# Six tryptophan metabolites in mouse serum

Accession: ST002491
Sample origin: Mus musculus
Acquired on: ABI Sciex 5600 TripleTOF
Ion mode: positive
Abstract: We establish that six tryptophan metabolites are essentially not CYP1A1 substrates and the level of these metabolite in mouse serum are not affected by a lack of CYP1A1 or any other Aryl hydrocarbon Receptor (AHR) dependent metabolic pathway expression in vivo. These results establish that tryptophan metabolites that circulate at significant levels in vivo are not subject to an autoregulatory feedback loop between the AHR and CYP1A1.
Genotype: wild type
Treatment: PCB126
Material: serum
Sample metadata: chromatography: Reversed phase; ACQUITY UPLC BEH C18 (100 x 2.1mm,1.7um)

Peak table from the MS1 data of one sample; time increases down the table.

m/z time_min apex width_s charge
808.5358 16.04 5.9e3 12 2
538.3526 16.04 4.9e3 14 -
562.3271 16.04 4.7e3 12 -
289.6495 16.04 4.2e3 14 -
294.1885 16.04 4.0e3 17 -
310.1620 16.04 2.6e3 12 -
311.1627 16.08 1.1e4 12 2
563.3234 16.08 5.4e3 14 -
619.2949 16.08 4.3e3 17 -
312.1611 16.08 4.1e3 17 -
273.6743 16.08 3.9e3 12 -
525.2868 16.08 3.1e3 24 -
294.6884 16.08 2.9e3 12 -
289.1504 16.08 2.3e3 12 -
623.2925 16.12 3.7e3 12 -
614.3396 16.12 3.7e3 19 -
658.4754 16.12 3.0e3 14 -
626.2966 16.12 2.9e3 17 1
608.3229 16.12 2.4e3 17 -
685.4720 16.16 4.4e3 40 -
655.4274 16.16 3.8e3 169 -
599.4371 16.16 3.6e3 14 -
700.4857 16.16 3.3e3 10 -
683.4575 16.16 3.1e3 26 -
625.4147 16.16 2.6e3 17 1
329.2696 16.20 2.6e4 10 -
311.2580 16.20 7.9e3 7 -
237.2216 16.20 3.7e3 7 -
425.2659 16.24 1.3e4 10 -
403.2850 16.24 1.0e4 10 1
420.3109 16.24 3.7e3 7 1
297.2408 16.24 2.3e3 7 -
507.2711 16.32 6.2e3 10 1
550.3870 16.36 1.8e5 12 1
303.2325 16.36 9.4e4 10 1
572.3688 16.36 4.2e4 10 1
508.3401 16.36 1.1e4 10 1
359.1528 16.36 5.7e3 10 -
285.2218 16.36 5.5e3 10 -
361.1487 16.36 2.9e3 10 -
303.6572 16.36 2.9e3 12 -
538.3858 16.36 2.7e3 14 -
294.6711 16.39 2.7e3 12 -
355.2849 16.51 1.6e4 10 -
337.2742 16.51 7.3e3 10 1
377.2670 16.51 4.9e3 10 -
263.2374 16.51 4.4e3 10 -
279.2326 16.59 1.0e5 10 1
335.1528 16.59 1.1e4 10 -
466.3307 16.59 9.1e3 10 -
552.4003 16.59 6.4e3 10 1
261.2216 16.59 4.5e3 10 -
337.1481 16.59 4.1e3 7 -
379.2844 16.59 3.4e3 10 -
317.1789 16.59 3.0e3 10 -
508.3766 16.63 2.7e3 10 1
468.3453 16.71 1.4e4 10 1
510.3923 16.75 3.0e4 10 1
532.3744 16.75 3.5e3 10 -
355.2852 16.87 9.7e4 10 1
377.2671 16.87 5.2e4 12 1
650.4400 16.87 1.1e4 10 1
372.3122 16.87 1.0e4 12 1
411.2054 16.87 3.4e3 10 -
672.4237 16.87 2.8e3 12 1
337.2747 16.91 2.4e4 12 1
263.2378 16.91 2.2e4 12 1
538.3874 16.91 2.0e4 21 1
245.2274 16.91 5.1e3 10 1
576.4044 16.91 4.1e3 12 1
560.3700 16.91 3.5e3 21 -
439.2379 16.91 2.6e3 12 -
197.1190 16.91 2.4e3 12 -
367.1897 17.03 1.5e4 10 1
427.2825 17.03 8.5e3 10 -
229.2165 17.03 3.9e3 10 -
326.1627 17.03 3.1e3 10 -
482.4060 17.07 5.5e3 21 -
399.3087 17.07 4.9e3 21 1
487.3611 17.07 2.7e3 21 -
326.3052 17.07 2.3e3 12 -
438.3800 17.11 6.9e3 21 1
394.3533 17.11 4.5e3 21 -
526.4321 17.19 2.3e3 21 -
538.3872 17.27 1.6e5 10 1
560.3699 17.27 2.2e4 10 1
443.3353 17.27 7.1e3 21 1
317.2484 17.27 5.7e3 12 -
288.6712 17.27 3.5e3 10 -
256.2637 17.34 6.2e3 10 1
583.4052 17.38 3.2e3 78 -
329.2478 17.46 3.4e5 10 1
311.2377 17.46 1.8e4 10 1
385.1682 17.46 1.7e4 10 1
305.2475 17.46 7.4e3 10 1
383.1667 17.46 5.6e3 10 -
506.2239 17.46 3.9e3 10 -
382.1629 17.46 3.8e3 10 -
346.2747 17.46 2.6e3 12 -
383.2174 17.46 2.4e3 10 -
